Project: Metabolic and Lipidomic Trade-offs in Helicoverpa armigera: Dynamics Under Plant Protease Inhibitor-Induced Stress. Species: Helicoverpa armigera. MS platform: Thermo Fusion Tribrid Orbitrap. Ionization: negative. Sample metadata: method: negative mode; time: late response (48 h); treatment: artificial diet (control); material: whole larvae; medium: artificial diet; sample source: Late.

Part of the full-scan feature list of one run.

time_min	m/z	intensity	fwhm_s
3.15	669.4013	9.4e3	18
3.18	625.4699	7.8e4	34
3.18	444.3332	3.7e4	12
3.18	445.2599	3.5e4	18
3.18	362.7143	2.1e4	37
3.18	301.1659	1.8e4	9
3.18	383.2769	1.8e4	11
3.21	838.2968	5.9e4	7
3.21	906.2842	3.7e4	7
3.21	692.2933	3.6e4	7
3.21	900.2675	2.3e4	9
3.21	760.2813	2.1e4	9
3.21	786.2841	2.1e4	7
3.21	1040.6135	1.3e4	11
3.21	339.2543	1.1e4	34
3.21	446.0892	1.1e4	12
3.21	383.3045	1.0e4	16
3.21	1065.6157	9.5e3	14
3.24	764.2931	4.8e4	46
3.24	624.3058	4.8e4	55
3.24	686.3075	1.2e4	11
3.24	748.3149	1.1e4	9
3.24	780.2646	1.1e4	11
3.27	904.6415	6.8e4	12
3.27	380.2813	4.2e4	18
3.27	619.3212	2.5e4	27
3.27	1041.6163	1.8e4	21
3.27	1129.6683	1.6e4	18
3.27	712.2777	1.3e4	35
3.27	760.2409	9.8e3	35
3.27	711.2700	9.5e3	37
3.27	1171.6583	9.1e3	11
3.30	696.3058	8.3e4	30
3.30	567.3733	5.1e4	18
3.30	650.3089	4.2e4	30
3.30	583.3371	2.5e4	39
3.30	1077.6682	2.4e4	12
3.30	478.2550	2.2e4	12
3.30	997.6289	2.1e4	14
3.30	1145.6565	1.4e4	19
3.30	1085.6802	1.3e4	11
3.30	596.3592	1.3e4	18
3.30	540.3561	1.2e4	19
3.30	618.3080	1.2e4	39
3.30	608.3582	1.1e4	21
3.30	953.5641	9.6e3	20
3.32	478.3219	5.7e4	14
3.32	862.5951	3.1e4	11
3.32	567.3806	2.3e4	16
3.32	680.3264	2.0e4	40
3.32	574.3258	1.5e4	12
3.32	615.3535	1.5e4	12
3.32	640.4521	1.1e4	76
3.32	566.2535	1.0e4	18
3.35	590.3227	7.7e4	14
3.35	281.2487	7.5e4	25
3.35	566.3103	5.8e4	18
3.35	479.2751	4.3e4	28
3.35	931.5825	3.7e4	14
3.35	566.3982	3.7e4	14
3.35	479.3157	3.2e4	11
3.35	562.3683	2.9e4	14
3.35	481.4176	1.9e4	7
3.35	566.2858	1.8e4	9
3.35	601.3391	1.8e4	14
3.35	610.3752	1.6e4	19
3.35	1129.6020	1.4e4	27
3.35	566.4199	1.2e4	11
3.35	772.4800	1.0e4	12
3.35	566.4979	1.0e4	7
3.38	478.2640	4.4e4	12
3.38	570.3740	2.6e4	14
3.38	478.2469	1.3e4	9
3.38	479.2622	1.1e4	11
3.38	578.2182	1.1e4	39
3.38	820.6087	1.0e4	27
3.38	478.3503	9.6e3	16
3.41	442.2975	9.4e3	14
3.41	562.3818	9.4e3	12
3.41	321.2110	9.1e3	27
3.44	608.2527	4.4e4	42
3.44	478.3273	2.7e4	30
3.44	1048.5698	1.8e4	30
3.44	478.2579	1.7e4	9
3.44	478.3389	1.6e4	14
3.44	1057.6030	1.4e4	32
3.44	638.4357	1.2e4	65
3.44	671.4177	1.1e4	23
3.47	1135.6187	6.8e4	33
3.47	979.5791	6.4e4	32
3.47	618.3202	2.2e4	33
3.47	282.2519	1.6e4	33
3.47	548.3368	1.1e4	11
3.47	1197.5900	9.9e3	28
3.50	623.4538	7.6e4	65
3.50	470.3497	6.4e4	16
3.50	428.2842	3.7e4	12
3.50	562.2584	2.2e4	39
3.50	630.2435	2.1e4	39
3.50	395.2921	1.5e4	26
3.50	576.2720	1.4e4	33
3.50	333.2208	1.1e4	30
3.50	660.2623	9.6e3	35
3.53	325.2751	5.7e4	26
3.53	536.2530	4.4e4	40
3.53	626.3030	1.6e4	46
3.53	588.2556	9.8e3	18
3.56	930.6567	7.0e4	14
3.56	888.6104	6.4e4	14
3.56	480.3071	6.1e4	11
3.56	545.2827	4.9e4	24
3.56	676.2398	3.3e4	39
3.56	718.2965	2.6e4	49
3.56	445.2839	2.2e4	17
3.56	613.2695	2.2e4	30
3.56	765.2959	1.5e4	49
3.56	521.3350	1.5e4	14
3.56	978.5788	1.5e4	14
3.56	1066.6320	1.4e4	16
3.56	467.2654	1.1e4	24
3.56	819.6227	1.1e4	12
3.56	1134.6197	1.1e4	12
3.56	539.2656	1.0e4	21
3.56	607.2543	1.0e4	21
3.56	681.2580	9.7e3	37
3.59	910.5919	2.4e4	16
3.59	998.6446	1.9e4	16
3.59	609.2558	1.4e4	37
3.59	1115.5543	1.3e4	28
3.59	833.2833	1.1e4	37
3.59	409.3283	9.5e3	14
3.62	472.3038	1.4e4	12
3.62	327.2544	1.2e4	26
3.65	537.3286	4.0e4	16
3.65	473.2835	3.5e4	28
3.65	342.2652	3.3e4	17
3.65	1047.5667	2.4e4	32
3.65	704.3282	2.2e4	51
3.65	962.5769	1.5e4	14
3.65	1125.5899	1.2e4	26
3.65	598.2546	1.1e4	37
3.65	754.2936	8.9e3	42
3.68	529.2812	1.3e4	17
3.68	666.2415	9.8e3	30
3.71	459.2964	1.6e4	19
3.71	669.4010	1.0e4	21
3.71	1183.5414	9.5e3	30
3.73	299.2016	1.6e4	19
3.73	880.2024	1.3e4	45
3.73	417.2857	1.1e4	28
3.73	782.2223	9.4e3	28
3.76	504.3098	3.2e4	14
3.76	374.2912	2.6e4	14
3.76	364.2624	1.3e4	14
3.76	854.2710	1.2e4	46
3.76	474.2874	1.1e4	30
3.79	717.4225	6.1e4	12
3.79	604.2402	3.1e4	37
3.79	832.2802	3.0e4	39
3.79	625.3359	2.7e4	31
3.79	671.4171	2.6e4	16
3.79	760.2807	2.0e4	40
3.79	714.4718	1.8e4	30
3.79	698.2309	1.4e4	32
3.79	537.2565	1.2e4	33
3.79	651.3255	1.2e4	47
3.82	786.2839	1.5e4	33
3.82	385.2706	1.4e4	20
3.82	968.2547	1.3e4	35
3.82	504.4060	1.3e4	12
3.82	538.2502	1.3e4	37
3.82	901.2707	1.0e4	40
3.82	808.2027	9.6e3	44
3.85	750.2440	6.5e4	30
3.85	838.2967	6.2e4	42
3.85	818.2317	4.1e4	30
3.85	692.2931	3.7e4	40
3.85	906.2839	3.6e4	33
3.85	707.3937	2.9e4	19
3.85	744.2275	2.5e4	37
3.85	672.2278	2.3e4	30
3.85	653.4275	1.9e4	37
3.85	740.2156	1.9e4	23
3.85	563.2737	1.3e4	33
3.85	364.2858	1.2e4	12
3.85	677.2428	1.1e4	32
3.88	974.2708	2.0e4	35
3.88	337.1997	1.8e4	23
3.88	828.2679	1.5e4	42
3.88	948.1891	1.2e4	28
3.88	896.2548	1.2e4	37
3.88	1022.1938	1.0e4	37
3.88	719.3130	9.2e3	35
3.91	447.0920	6.6e4	14
3.91	489.2775	4.0e4	18
3.91	886.2188	2.2e4	40
3.91	812.2148	2.0e4	31
3.91	900.2674	1.9e4	44
3.91	581.3151	1.4e4	28
3.91	426.1717	1.3e4	14
3.91	397.1687	1.1e4	21
3.91	329.0469	9.6e3	14
3.91	766.2181	9.6e3	33
3.91	401.0862	9.2e3	12
3.94	495.2422	6.4e4	19
3.94	350.2700	6.3e4	14
3.94	954.2064	1.6e4	33
3.94	442.1666	1.5e4	18
3.94	674.2242	9.4e3	30
3.94	437.3272	9.1e3	68
3.94	1036.2413	9.0e3	44
3.97	524.2995	2.3e4	26
3.97	363.2153	1.8e4	25
3.97	1042.2582	1.2e4	25
3.97	257.2122	1.1e4	21
3.97	569.2963	9.8e3	9
4.03	268.7790	1.3e4	82
4.03	429.2857	1.1e4	12
4.03	525.3348	9.9e3	43
4.06	581.3695	6.0e4	16
4.06	631.3311	4.0e4	16
4.06	553.3151	3.7e4	18
4.06	397.3070	1.4e4	19
4.06	699.3186	1.1e4	18
4.06	571.3405	8.9e3	12
4.09	707.4377	1.7e4	14
4.09	447.3116	9.2e3	26
4.12	627.4845	3.3e4	52
4.12	566.3725	9.4e3	10
4.14	371.3165	1.0e4	12
4.17	463.2913	1.2e4	17
4.20	580.3620	2.4e4	16
4.20	270.7789	9.9e3	110
4.20	573.3134	9.6e3	16
4.23	466.2938	4.8e4	17
4.26	492.3094	1.6e4	26
4.26	414.3012	1.5e4	16
4.26	384.3119	1.4e4	20
4.26	367.9064	1.1e4	107
4.29	360.7146	2.6e4	102
4.32	452.1871	2.1e4	18
4.32	312.2543	1.2e4	18
4.32	595.3195	1.1e4	21
4.35	498.1924	3.7e4	16
4.35	436.1921	3.6e4	21
4.35	473.2826	2.4e4	15
4.35	644.8516	2.3e4	103
4.35	566.1796	1.4e4	13
4.35	541.2047	1.3e4	12
4.35	530.2863	1.2e4	13
4.35	465.3070	1.1e4	12
4.35	543.2019	9.4e3	10
4.38	453.1956	2.1e4	16
4.40	488.1634	1.3e4	19
4.40	509.3485	1.1e4	19
4.40	371.2914	9.7e3	11
4.43	506.8612	9.6e3	102
4.46	464.3144	7.8e4	16
4.46	471.3479	6.2e4	16
4.46	362.7142	2.4e4	80
4.46	539.3356	8.9e3	11
4.48	301.2172	3.1e4	17
4.48	410.2732	1.3e4	16
4.48	532.3018	9.6e3	13
4.51	725.4272	1.7e4	12
4.53	382.2962	2.5e4	14
4.53	621.4009	1.2e4	14
4.53	802.8170	1.1e4	57
4.56	489.3069	3.6e4	24
4.56	727.4430	2.7e4	14
4.56	628.4877	1.6e4	16
4.56	341.2695	1.2e4	20
4.56	438.8740	1.1e4	103
4.56	574.8487	9.2e3	112
4.59	763.4194	2.4e4	14
4.61	773.4483	5.9e4	14
4.61	440.8889	2.3e4	86
4.61	780.8264	1.0e4	45
4.61	479.2780	9.5e3	16
4.64	804.5035	1.7e4	20
4.64	444.3120	1.4e4	13
4.66	422.1401	7.3e4	15
4.66	572.8519	2.7e4	102
4.66	406.1452	2.5e4	15
4.66	690.4718	1.8e4	29
4.66	651.3905	9.6e3	15
4.69	377.1424	7.7e4	13
4.69	504.8645	3.2e4	107
4.69	378.1510	2.8e4	12
4.69	447.3074	2.3e4	13
4.69	508.8764	2.1e4	105
4.69	304.9138	1.2e4	105
4.72	277.2172	5.3e4	20
4.72	394.8908	3.8e4	188
4.72	576.8640	2.1e4	111
4.72	384.8622	1.1e4	103
4.72	406.2574	1.1e4	12
4.72	336.2489	1.0e4	12
4.72	564.9367	9.2e3	91
4.74	334.2518	3.6e4	12
4.74	344.2805	1.9e4	14
4.74	463.3429	1.4e4	15
4.74	691.4753	1.0e4	26
4.77	611.2993	6.6e4	12
4.77	689.3156	2.5e4	14
4.77	638.3184	2.5e4	10
4.77	735.3060	1.2e4	12
4.77	588.8254	9.2e3	71
4.80	397.3072	1.3e4	28
4.83	636.3499	8.8e4	14
4.83	704.3368	5.7e4	16
4.83	908.2997	1.7e4	16
4.83	631.4007	1.5e4	14
4.83	773.3281	1.4e4	16
4.83	437.2580	1.1e4	21
4.83	548.2972	9.1e3	11
4.83	762.2959	8.9e3	12
4.86	840.3123	2.2e4	16
4.86	759.3861	2.1e4	16
4.86	724.4131	1.8e4	16
4.86	326.2701	1.1e4	14
4.86	558.3337	1.1e4	12
4.86	694.3089	1.0e4	12
4.89	543.1779	1.3e4	21
4.89	677.4045	1.1e4	14
4.89	752.4386	9.1e3	16
4.92	745.4539	2.4e4	16
4.92	837.4026	2.4e4	16
4.92	407.2028	2.2e4	21
4.92	475.1902	1.9e4	21
4.92	611.1655	1.1e4	21
4.95	339.2152	5.8e4	23
4.95	739.4548	2.2e4	14
4.95	927.6578	2.1e4	16
4.95	714.4050	1.8e4	12
4.95	701.3811	1.0e4	12
4.95	738.3459	9.4e3	18
4.98	740.4388	8.2e4	16
4.98	328.1350	5.2e4	20
4.98	489.2778	4.7e4	20
4.98	723.4094	3.7e4	16
4.98	362.9410	3.7e4	220
4.98	771.4215	3.0e4	18
4.98	598.8543	2.6e4	71
4.98	949.6052	2.5e4	14
4.98	779.4514	2.4e4	11
4.98	725.4394	2.0e4	16
4.98	813.4107	2.0e4	12
4.98	793.2799	1.6e4	13
4.98	735.3486	1.2e4	14
4.98	449.3271	1.2e4	56
4.98	1141.7114	1.0e4	12
4.98	626.3454	9.5e3	9
4.98	437.2676	9.4e3	29
5.01	411.3229	8.6e4	16
5.01	653.4279	7.6e4	13
5.01	698.2875	7.3e4	12
5.01	671.2683	6.1e4	12
5.01	472.3646	4.7e4	16
5.01	338.1973	4.4e4	29
5.01	763.2040	3.5e4	13
5.01	559.3430	3.1e4	11
5.01	716.4877	2.9e4	27
5.01	436.8769	2.7e4	109
5.01	795.4364	2.3e4	11
5.01	325.1325	2.0e4	14
5.01	283.2643	2.0e4	25
5.01	466.3024	1.9e4	13
5.01	430.9282	1.8e4	218
5.01	775.3056	1.8e4	11
5.01	643.3991	1.8e4	14
5.01	464.8783	1.6e4	57
5.01	447.2966	1.5e4	14
5.01	963.4257	1.5e4	9
5.01	553.2705	1.5e4	16
5.01	639.4853	1.5e4	20
5.01	326.9033	1.5e4	163
5.01	451.2832	1.3e4	18
5.01	520.8599	1.2e4	13
5.01	395.1142	1.1e4	7
5.01	452.8719	1.1e4	90
5.01	402.3126	1.0e4	20
5.01	788.5090	1.0e4	29
5.01	479.3104	1.0e4	14
5.01	398.8865	9.9e3	137
5.01	754.3394	9.8e3	12
5.04	538.3335	3.6e4	13
5.04	328.1267	2.6e4	13
5.04	343.1218	2.5e4	16
5.04	353.1300	2.5e4	20
5.04	509.3310	1.8e4	18
5.04	434.3046	1.7e4	11
5.04	637.4694	1.6e4	25
5.04	461.3124	1.4e4	11
5.04	300.9021	1.2e4	190
5.04	549.3139	1.2e4	9
5.04	346.1008	1.2e4	18
5.04	629.4407	1.2e4	30
5.04	414.1353	1.0e4	14
5.07	607.4588	8.2e4	120
